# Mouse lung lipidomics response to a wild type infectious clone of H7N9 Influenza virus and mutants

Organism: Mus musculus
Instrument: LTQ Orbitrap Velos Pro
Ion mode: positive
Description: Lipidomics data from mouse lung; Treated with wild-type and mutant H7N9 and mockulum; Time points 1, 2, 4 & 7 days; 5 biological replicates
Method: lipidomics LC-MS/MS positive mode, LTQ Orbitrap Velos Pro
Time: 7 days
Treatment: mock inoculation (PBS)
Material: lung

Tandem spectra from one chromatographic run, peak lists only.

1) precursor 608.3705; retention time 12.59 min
267.2674:20.1
507.3580:54.9
510.5597:29.6
527.4342:28.8
535.2337:22.8
545.5637:24.3
546.7426:26.2
548.5751:21.1
550.4371:27.5
552.2195:18.3
553.2710:100.0
563.2815:44.9
590.3088:53.0
591.3527:87.1

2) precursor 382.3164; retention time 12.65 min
103.0479:100.0
175.0514:59.9
193.1522:3.3
245.1553:3.4
283.1091:3.2
284.3210:3.4
304.2497:2.9
319.2901:10.9
322.1974:3.8
325.0896:3.3
326.2449:6.3
337.1989:60.1
364.2211:23.4
365.2947:10.1

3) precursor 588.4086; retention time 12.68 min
488.4650:35.4
489.4668:33.7
490.3828:16.7
507.3389:17.7
525.4587:26.1
527.2701:18.9
528.5225:20.3
531.2800:74.5
532.2231:28.4
543.3346:100.0
545.3591:16.9
552.4688:18.2
570.4117:57.9
571.4189:30.4

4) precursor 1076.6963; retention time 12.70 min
449.7399:15.1
580.4658:5.2
631.4943:7.5
649.3555:4.7
803.5946:8.0
956.4283:13.4
992.1616:12.5
993.1904:7.3
995.6127:13.5
1013.6556:13.3
1030.5425:8.9
1031.6799:100.0
1042.4214:8.4
1059.3151:10.1

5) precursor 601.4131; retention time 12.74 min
449.1635:50.1
450.1141:51.2
487.3928:18.8
488.4310:18.3
495.3130:42.5
502.3980:20.8
503.4199:15.3
538.3536:28.3
543.3916:29.9
545.2864:100.0
556.4025:58.0
560.2975:23.8
583.4795:29.1
584.5153:90.1

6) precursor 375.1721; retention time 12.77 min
263.0470:51.7
319.1098:100.0
375.1726:53.4

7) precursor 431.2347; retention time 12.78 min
98.9843:8.4
263.0470:49.0
319.1098:100.0
375.1723:66.6

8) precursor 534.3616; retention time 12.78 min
320.1129:2.0
321.1148:4.1
375.1732:15.2
376.1760:74.6
377.1790:92.4
431.2366:5.9
432.2384:41.9
433.2411:100.0
488.3025:6.5
489.3043:42.2
534.3612:8.8

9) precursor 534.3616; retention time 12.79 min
432.2502:10.1
433.2617:18.3
487.3915:2.1
488.3721:30.1
489.3354:100.0

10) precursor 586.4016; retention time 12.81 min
400.3516:3.1
431.2794:19.4
435.5026:2.7
487.2636:100.0
488.3177:6.4
505.2259:2.8
523.4393:8.1
525.2462:2.5
526.2697:23.4
541.3870:10.6
545.2964:16.5
568.2950:10.0
569.5472:29.2
577.5330:3.3

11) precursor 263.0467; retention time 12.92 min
109.1158:6.7
147.0430:11.0
151.1402:5.8
161.1562:11.7
203.0750:8.1
204.8946:9.4
218.8491:8.1
220.8706:13.0
236.2877:9.2
244.2984:10.9
245.1962:100.0
246.1683:13.8
261.0075:9.8
263.0492:38.3

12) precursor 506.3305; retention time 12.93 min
109.9842:2.6
156.0768:2.7
334.3334:2.6
347.0494:2.9
372.7702:2.6
375.1677:10.5
376.1755:42.3
377.1784:69.7
384.7439:2.8
426.0210:3.1
431.2289:3.4
432.2369:33.0
433.2406:100.0
489.3036:58.5
